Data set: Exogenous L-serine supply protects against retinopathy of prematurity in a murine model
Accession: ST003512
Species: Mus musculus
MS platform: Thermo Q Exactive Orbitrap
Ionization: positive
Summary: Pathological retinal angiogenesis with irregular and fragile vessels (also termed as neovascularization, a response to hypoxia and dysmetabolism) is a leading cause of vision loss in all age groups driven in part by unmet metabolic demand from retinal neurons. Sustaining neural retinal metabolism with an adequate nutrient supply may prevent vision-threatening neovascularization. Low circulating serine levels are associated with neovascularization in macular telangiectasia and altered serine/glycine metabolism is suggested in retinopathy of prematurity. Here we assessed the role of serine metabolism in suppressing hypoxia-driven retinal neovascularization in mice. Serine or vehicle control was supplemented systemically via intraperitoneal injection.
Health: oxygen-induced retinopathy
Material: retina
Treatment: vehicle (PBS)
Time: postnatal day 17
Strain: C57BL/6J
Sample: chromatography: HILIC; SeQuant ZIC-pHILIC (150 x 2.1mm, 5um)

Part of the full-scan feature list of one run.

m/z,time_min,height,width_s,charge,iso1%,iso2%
753.0896,11.32,1.3e5,15,-,-,-
377.0538,11.32,1.3e5,15,-,-,-
688.5854,11.32,6.9e4,14,1,38,-
125.6321,11.32,6.8e4,18,-,-,-
413.9972,11.32,6.2e4,19,-,-,-
126.4128,11.32,5.8e4,22,-,-,-
768.1197,11.32,5.7e4,15,1,43,-
171.0790,11.32,4.3e4,21,-,-,-
103.0757,11.32,3.7e4,16,-,-,-
100.0395,11.32,3.5e4,9,-,-,-
814.5985,11.32,3.1e4,10,-,-,-
683.3235,11.32,2.8e4,8,-,-,-
84.0585,11.35,2.4e5,6,-,-,-
130.0762,11.35,2.3e5,17,-,-,-
79.0421,11.35,1.0e5,17,-,-,-
251.1068,11.35,9.1e4,14,-,-,-
85.0418,11.35,6.8e4,14,-,-,-
171.0758,11.35,5.4e4,14,-,-,-
136.0211,11.35,4.9e4,25,-,-,-
147.5659,11.35,4.3e4,11,-,-,-
88.4428,11.35,3.9e4,18,-,-,-
115.5184,11.35,3.7e4,16,-,-,-
170.0958,11.35,3.6e4,9,-,-,-
83.7909,11.35,3.3e4,17,-,-,-
273.0173,11.35,3.2e4,9,-,-,-
187.1213,11.35,3.2e4,17,-,-,-
100.6285,11.35,3.1e4,14,-,-,-
131.0335,11.37,2.3e5,18,-,-,-
136.0633,11.37,2.2e5,18,-,-,-
149.0570,11.37,2.1e5,18,-,-,-
85.0288,11.37,2.0e5,18,-,-,-
167.0479,11.37,1.9e5,15,-,-,-
518.0910,11.37,1.9e5,17,-,-,-
80.0499,11.37,1.5e5,18,-,-,-
398.0885,11.37,1.4e5,15,-,-,-
898.1453,11.37,1.4e5,15,-,-,-
131.0465,11.37,9.0e4,10,-,-,-
215.1382,11.37,7.7e4,13,-,-,-
84.5542,11.37,7.1e4,17,-,-,-
88.4439,11.37,6.1e4,17,-,-,-
960.6544,11.37,5.4e4,14,-,-,-
574.1664,11.37,5.1e4,8,-,-,-
126.0046,11.37,5.0e4,19,-,-,-
78.3446,11.37,5.0e4,17,-,-,-
125.6330,11.37,4.7e4,10,-,-,-
683.3033,11.37,4.1e4,8,-,-,-
100.6303,11.37,4.0e4,19,-,-,-
329.0039,11.37,3.5e4,49,-,-,-
89.7861,11.37,3.4e4,19,-,-,-
126.0936,11.37,3.1e4,13,-,-,-
81.5196,11.37,3.1e4,17,-,-,-
91.6865,11.37,3.0e4,21,-,-,-
115.5172,11.37,2.9e4,14,-,-,-
86.1590,11.37,2.8e4,9,-,-,-
87.4929,11.37,2.5e4,18,-,-,-
86.8222,11.37,2.4e4,21,-,-,-
130.0233,11.40,1.8e5,6,-,-,-
84.0311,11.40,1.7e5,15,-,-,-
80.9641,11.40,1.0e5,15,-,-,-
110.0073,11.40,9.3e4,21,-,-,-
221.7971,11.40,6.8e4,14,-,-,-
127.9918,11.40,6.8e4,15,-,-,-
133.9737,11.40,5.6e4,9,-,-,-
835.6385,11.40,5.4e4,11,-,-,-
100.6297,11.40,4.6e4,17,-,-,-
353.7775,11.40,4.0e4,19,-,-,-
78.3439,11.40,3.9e4,16,-,-,-
393.0766,11.40,3.9e4,15,-,-,-
489.2307,11.40,3.7e4,8,-,-,-
628.9394,11.40,3.5e4,12,-,-,-
121.7582,11.40,3.5e4,14,-,-,-
67.6154,11.40,3.5e4,18,-,-,-
762.1125,11.40,3.2e4,15,-,-,-
89.0889,11.40,3.1e4,18,-,-,-
520.0865,11.40,3.0e4,13,-,-,-
84.0023,11.40,2.7e4,15,-,-,-
112.0507,11.42,2.0e5,27,-,-,-
324.0579,11.42,1.3e5,11,-,-,-
252.0348,11.42,1.2e5,14,-,-,-
152.0368,11.42,8.2e4,15,-,-,-
148.0960,11.42,8.0e4,12,-,-,-
84.5539,11.42,5.1e4,22,-,-,-
378.0537,11.42,3.5e4,17,-,-,-
90.4916,11.42,2.9e4,17,-,-,-
378.0458,11.44,2.2e5,17,-,-,-
173.0203,11.44,1.9e5,14,-,-,-
135.0478,11.44,1.7e5,16,-,-,-
525.0982,11.44,1.7e5,15,-,-,-
253.0395,11.44,1.6e5,17,-,-,-
250.9626,11.44,7.4e4,19,-,-,-
759.1152,11.44,7.4e4,9,-,-,-
298.0346,11.44,7.4e4,10,-,-,-
899.1456,11.44,7.0e4,14,-,-,-
78.3452,11.44,6.8e4,19,-,-,-
292.1017,11.44,5.4e4,8,-,-,-
153.0704,11.44,5.2e4,14,-,-,-
157.2345,11.44,4.9e4,17,-,-,-
279.5298,11.44,4.0e4,12,-,-,-
327.0068,11.44,3.3e4,48,-,-,-
226.4177,11.44,3.0e4,13,-,-,-
255.0273,11.44,2.6e4,6,-,-,-
85.0704,11.44,2.5e4,22,-,-,-
81.1166,11.44,2.4e4,15,-,-,-
203.1382,11.46,2.3e5,12,-,-,-
524.1064,11.46,1.9e5,17,-,-,-
130.0221,11.46,1.8e5,19,-,-,-
84.0305,11.46,1.8e5,6,-,-,-
634.1018,11.46,1.4e5,12,-,-,-
650.1136,11.46,1.2e5,15,-,-,-
125.6339,11.46,9.2e4,15,-,-,-
398.0318,11.46,8.3e4,21,-,-,-
204.9946,11.46,7.8e4,20,-,-,-
131.0811,11.46,7.4e4,12,-,-,-
371.3143,11.46,7.3e4,25,-,-,-
102.0736,11.46,6.0e4,17,-,-,-
88.4445,11.46,5.7e4,18,-,-,-
961.6508,11.46,5.5e4,8,-,-,-
133.9749,11.46,5.3e4,18,-,-,-
615.1538,11.46,5.0e4,8,-,-,-
310.1119,11.46,4.9e4,19,-,-,-
511.0827,11.46,4.0e4,9,-,-,-
130.0168,11.46,3.8e4,13,-,-,-
505.0559,11.46,3.7e4,11,-,-,-
195.1220,11.46,2.9e4,17,-,-,-
84.0587,11.48,2.3e5,9,-,-,-
130.0766,11.48,2.2e5,8,-,-,-
126.4114,11.48,8.0e4,17,-,-,-
185.1641,11.48,8.0e4,25,-,-,-
198.1229,11.48,4.6e4,51,-,-,-
78.3137,11.48,3.8e4,18,-,-,-
148.5561,11.48,3.6e4,14,-,-,-
119.0854,11.48,2.7e4,15,-,-,-
79.9251,11.48,2.3e4,17,-,-,-
249.1071,11.50,1.8e5,13,-,-,-
174.0755,11.50,1.4e5,12,-,-,-
328.1126,11.50,1.2e5,12,-,-,-
196.0709,11.50,5.3e4,9,-,-,-
109.0148,11.50,4.8e4,17,-,-,-
129.0144,11.50,4.4e4,21,-,-,-
69.8819,11.50,3.2e4,6,-,-,-
108.0317,11.50,2.7e4,15,-,-,-
69.0117,11.50,2.4e4,22,-,-,-
84.0586,11.53,1.6e5,6,-,-,-
245.0792,11.53,1.3e5,13,-,-,-
103.9556,11.53,1.2e5,37,-,-,-
495.1083,11.53,8.9e4,10,-,-,-
128.0702,11.53,6.3e4,14,-,-,-
84.5550,11.53,6.2e4,14,-,-,-
173.0914,11.53,5.7e4,13,-,-,-
246.0210,11.53,5.2e4,25,-,-,-
254.0348,11.53,5.1e4,18,-,-,-
115.1230,11.53,4.1e4,63,-,-,-
620.1236,11.53,4.1e4,9,-,-,-
310.2575,11.53,3.7e4,21,-,-,-
221.8004,11.53,3.0e4,15,-,-,-
330.0087,11.53,2.8e4,10,-,-,-
139.0548,11.55,1.7e5,16,-,-,-
126.0990,11.55,8.0e4,20,-,-,-
275.0515,11.55,7.5e4,13,-,-,-
102.0363,11.55,5.7e4,22,-,-,-
121.0629,11.55,3.8e4,14,-,-,-
136.0485,11.55,3.4e4,13,-,-,-
124.0725,11.55,2.8e4,6,-,-,-
78.0676,11.57,2.4e5,11,-,-,-
107.0656,11.57,1.7e5,17,-,-,-
302.1334,11.57,3.9e4,9,-,-,-
175.0707,11.59,2.5e5,14,-,-,-
116.0343,11.59,2.5e5,16,-,-,-
233.1123,11.59,1.0e5,11,-,-,-
95.0607,11.59,1.0e5,15,-,-,-
120.0899,11.59,6.5e4,5,-,-,-
96.0685,11.59,5.0e4,12,-,-,-
171.0889,11.59,4.7e4,10,-,-,-
114.0662,11.59,4.5e4,14,-,-,-
92.0468,11.59,3.1e4,16,-,-,-
169.0716,11.59,2.9e4,9,-,-,-
174.0867,11.61,1.4e5,24,-,-,-
584.0870,11.61,1.2e5,10,-,-,-
530.0225,11.61,1.2e5,12,-,-,-
126.1022,11.61,9.0e4,12,-,-,-
109.0762,11.61,6.3e4,13,-,-,-
97.0287,11.61,5.6e4,10,-,-,-
290.0192,11.61,4.8e4,10,-,-,-
258.1090,11.61,2.4e4,12,-,-,-
497.1135,11.63,1.1e5,9,-,-,-
161.0915,11.63,3.4e4,10,-,-,-
257.2658,11.63,2.4e4,9,-,-,-
187.1069,11.68,1.2e5,11,-,-,-
205.1174,11.68,9.0e4,9,-,-,-
137.0454,11.68,7.2e4,13,-,-,-
152.0561,11.68,3.7e4,19,-,-,-
123.9643,11.68,3.7e4,8,-,-,-
229.1174,11.70,2.6e5,64,1,14,-
241.0478,11.70,2.2e5,17,-,-,-
255.0635,11.70,1.4e5,13,-,-,-
428.0356,11.70,1.1e5,15,-,-,-
252.1431,11.70,8.8e4,44,-,-,-
422.0347,11.70,8.3e4,12,-,-,-
286.1385,11.70,7.4e4,25,-,-,-
345.1047,11.70,6.4e4,6,-,-,-
442.9271,11.70,5.4e4,10,-,-,-
105.9537,11.70,4.4e4,12,-,-,-
146.0808,11.72,1.3e5,16,-,-,-
162.0843,11.72,1.1e5,16,-,-,-
86.6001,11.77,5.4e4,13,-,-,-
395.0230,11.77,5.1e4,11,-,-,-
132.0934,11.79,1.7e5,18,-,-,-
78.3452,11.79,1.7e5,7,-,-,-
84.5545,11.79,1.5e5,16,-,-,-
100.6301,11.79,1.2e5,8,-,-,-
100.1118,11.79,1.1e5,10,-,-,-
115.5198,11.79,1.1e5,12,-,-,-
355.2869,11.79,1.1e5,34,-,-,-
133.9754,11.79,9.1e4,15,-,-,-
67.7686,11.79,6.7e4,12,-,-,-
82.5407,11.79,5.9e4,11,-,-,-
82.9540,11.79,5.2e4,11,-,-,-
81.1168,11.79,5.1e4,10,-,-,-
323.2165,11.81,1.8e5,7,-,-,-
353.7787,11.81,9.3e4,11,-,-,-
462.0769,11.81,8.0e4,12,-,-,-
90.2558,11.81,7.5e4,15,-,-,-
302.0584,11.81,7.5e4,15,-,-,-
121.7592,11.81,7.1e4,11,-,-,-
628.9508,11.81,6.9e4,8,-,-,-
85.0705,11.81,6.4e4,10,-,-,-
86.1590,11.81,6.0e4,15,-,-,-
91.2054,11.81,5.9e4,14,-,-,-
92.6589,11.81,5.8e4,12,-,-,-
152.0701,11.84,1.0e5,15,-,-,-
683.3413,11.84,9.6e4,5,-,-,-
78.3131,11.84,7.6e4,15,-,-,-
773.0748,11.84,7.4e4,18,-,-,-
78.3440,11.84,6.0e4,11,-,-,-
94.6518,11.84,4.7e4,13,-,-,-
120.0475,11.84,3.7e4,15,-,-,-
110.0714,11.86,1.6e5,11,-,-,-
165.0873,11.86,1.2e5,17,-,-,-
148.0036,11.89,2.0e5,10,-,-,-
171.1485,11.89,1.8e5,124,-,-,-
367.1488,11.89,1.8e5,10,-,-,-
523.0465,11.89,8.8e4,15,-,-,-
83.0608,11.89,8.5e4,5,-,-,-
165.0210,11.91,1.9e5,14,-,-,-
191.1020,11.91,8.7e4,5,-,-,-
69.0118,11.91,5.7e4,17,-,-,-
168.0763,11.95,2.4e5,9,-,-,-
215.0688,11.95,1.0e5,6,-,-,-
285.1183,11.95,9.9e4,4,-,-,-
72.0555,11.98,1.9e5,6,-,-,-
84.5572,12.00,1.7e5,17,-,-,-
235.0241,12.02,2.5e5,11,-,-,-
78.3452,12.02,2.0e5,16,-,-,-
69.8822,12.02,1.6e5,13,-,-,-
100.6309,12.02,1.5e5,20,-,-,-
88.4436,12.02,1.4e5,9,-,-,-
90.4918,12.02,1.2e5,15,-,-,-
67.6156,12.02,1.2e5,15,-,-,-
905.6779,12.02,1.2e5,13,-,-,-
226.4183,12.02,8.2e4,7,-,-,-
114.0443,12.02,8.1e4,9,-,-,-
89.5528,12.02,7.9e4,17,-,-,-
157.2351,12.05,1.4e5,30,-,-,-
133.9738,12.05,1.3e5,21,-,-,-
84.5583,12.05,1.3e5,17,-,-,-
115.5187,12.05,1.3e5,13,-,-,-
88.4425,12.05,1.3e5,13,-,-,-
69.8806,12.05,1.0e5,15,-,-,-
87.7181,12.05,9.8e4,17,-,-,-
78.3139,12.05,8.2e4,16,-,-,-
87.4932,12.05,6.9e4,13,-,-,-
90.0395,12.07,2.0e5,11,-,-,-
88.4445,12.07,1.7e5,17,-,-,-
525.2842,12.07,1.6e5,7,-,-,-
353.7810,12.07,1.6e5,17,-,-,-
264.1424,12.07,1.4e5,8,-,-,-
683.3107,12.07,1.3e5,7,-,-,-
69.8816,12.07,1.3e5,16,-,-,-
67.6153,12.07,1.3e5,13,-,-,-
100.6295,12.07,1.3e5,31,-,-,-
279.5301,12.07,1.2e5,15,-,-,-
83.7913,12.07,1.1e5,16,-,-,-
81.5198,12.07,1.1e5,16,-,-,-
79.9250,12.07,1.0e5,17,-,-,-
85.7211,12.07,9.9e4,16,-,-,-
83.3709,12.07,9.5e4,16,-,-,-
95.1602,12.07,9.4e4,12,-,-,-
84.0024,12.07,9.0e4,8,-,-,-
88.3993,12.07,8.7e4,25,-,-,-
84.4273,12.07,8.6e4,18,-,-,-
67.1594,12.07,8.5e4,17,-,-,-
115.0633,12.07,8.5e4,15,-,-,-
68.3859,12.07,7.9e4,17,-,-,-
86.5997,12.07,7.1e4,8,-,-,-
100.5855,12.07,6.7e4,12,-,-,-
78.3443,12.09,1.7e5,13,-,-,-
78.3465,12.09,1.3e5,16,-,-,-
88.4464,12.09,1.2e5,13,-,-,-
628.9447,12.09,1.1e5,16,-,-,-
187.1231,12.09,1.1e5,13,-,-,-
88.3998,12.09,1.1e5,15,-,-,-
91.6863,12.09,1.0e5,18,-,-,-
88.8580,12.09,9.4e4,23,-,-,-
67.0084,12.09,9.4e4,13,-,-,-
86.3792,12.09,8.6e4,11,-,-,-
190.1179,12.09,8.6e4,18,-,-,-
78.3766,12.09,8.4e4,16,-,-,-
226.4201,12.09,7.8e4,13,-,-,-
69.8567,12.09,7.8e4,19,-,-,-
82.3348,12.09,7.2e4,20,-,-,-
76.5042,12.09,6.4e4,15,-,-,-
91.2055,12.09,6.4e4,9,-,-,-
90.9668,12.09,6.2e4,16,-,-,-
93.1514,12.09,6.1e4,15,-,-,-
77.8082,12.09,6.1e4,14,-,-,-
88.4454,12.11,1.6e5,17,-,-,-
69.8828,12.11,1.4e5,16,-,-,-
84.3941,12.11,1.1e5,12,-,-,-
86.1592,12.11,1.0e5,15,-,-,-
81.1165,12.11,1.0e5,6,-,-,-
69.8834,12.11,9.4e4,13,-,-,-
80.5177,12.11,8.8e4,16,-,-,-
67.3111,12.11,7.8e4,20,-,-,-
79.5335,12.11,7.2e4,19,-,-,-
82.9542,12.11,6.7e4,16,-,-,-
237.0223,12.11,6.1e4,7,-,-,-
135.0837,12.13,1.9e5,17,-,-,-
78.3461,12.13,1.9e5,13,-,-,-
100.6311,12.13,1.4e5,16,-,-,-
133.9763,12.13,1.3e5,12,-,-,-
826.8010,12.13,1.3e5,9,-,-,-
69.8565,12.13,1.2e5,8,-,-,-
89.7862,12.13,1.2e5,20,-,-,-
353.7842,12.13,1.0e5,10,-,-,-
114.0882,12.13,8.2e4,17,-,-,-
84.0586,12.15,1.7e5,10,-,-,-
133.9753,12.15,1.5e5,14,-,-,-
462.0857,12.15,1.3e5,24,-,-,-
78.3147,12.15,1.2e5,15,-,-,-
115.5201,12.15,1.2e5,18,-,-,-
84.6406,12.15,8.6e4,27,-,-,-
115.4646,12.15,6.8e4,6,-,-,-
226.0490,12.18,8.4e4,5,-,-,-
69.9082,12.18,5.4e4,10,-,-,-
151.0472,12.20,1.6e5,8,-,-,-
152.0312,12.20,1.4e5,4,-,-,-
252.1433,12.20,1.0e5,36,-,-,-
324.0580,12.20,1.0e5,5,-,-,-
87.2683,12.20,8.2e4,5,-,-,-
187.1239,12.20,5.2e4,6,-,-,-
162.1498,12.22,2.2e5,16,-,-,-
131.0467,12.22,1.9e5,9,-,-,-
231.0965,12.22,1.6e5,8,-,-,-
305.1445,12.22,1.5e5,8,-,-,-
103.9555,12.22,1.3e5,18,-,-,-
85.0288,12.22,1.1e5,8,-,-,-
80.0499,12.22,1.0e5,15,-,-,-
79.0422,12.22,9.9e4,8,-,-,-
221.7969,12.22,8.4e4,11,-,-,-
74.0718,12.24,3.3e4,13,-,-,-
85.0418,12.26,6.0e4,5,-,-,-
131.9937,12.26,5.5e4,12,-,-,-
190.0249,12.26,3.9e4,5,-,-,-
170.0917,12.28,1.1e5,18,-,-,-
129.0386,12.28,8.6e4,10,-,-,-
190.1430,12.28,5.0e4,10,-,-,-
110.0058,12.28,4.5e4,8,-,-,-
144.1015,12.31,1.9e5,12,-,-,-
129.0922,12.31,1.4e5,5,-,-,-
84.0587,12.31,8.5e4,13,-,-,-
203.1018,12.31,8.2e4,11,-,-,-
562.1534,12.31,6.0e4,11,-,-,-
132.0585,12.31,5.3e4,8,-,-,-
170.0388,12.31,3.8e4,8,-,-,-
335.0726,12.33,1.0e5,10,-,-,-
74.0606,12.33,9.0e4,37,-,-,-
147.0103,12.33,8.3e4,109,-,-,-
667.0809,12.33,6.4e4,13,-,-,-
147.9831,12.33,6.0e4,57,-,-,-
218.1257,12.33,3.9e4,10,-,-,-
230.0949,12.33,3.6e4,12,-,-,-
144.0651,12.33,2.3e4,16,-,-,-
130.0626,12.35,7.9e4,8,-,-,-
82.0530,12.35,3.3e4,12,-,-,-
574.1737,12.35,2.7e4,7,-,-,-
129.0926,12.38,1.2e5,10,-,-,-
134.0443,12.38,4.1e4,8,-,-,-
206.0660,12.38,2.2e4,18,-,-,-
262.1023,12.40,2.1e5,9,1,7,-
205.0811,12.40,1.2e5,22,-,-,-
174.0866,12.40,8.2e4,32,-,-,-
277.0955,12.40,5.7e4,12,-,-,-
237.0150,12.40,4.3e4,9,-,-,-
357.2119,12.40,4.1e4,10,-,-,-
122.0964,12.40,3.6e4,24,-,-,-
277.1214,12.40,3.5e4,12,-,-,-
137.0455,12.40,2.2e4,8,-,-,-
235.9121,12.42,2.0e5,31,-,-,-
256.9267,12.42,1.1e5,11,-,-,-
192.0318,12.42,8.4e4,21,-,-,-
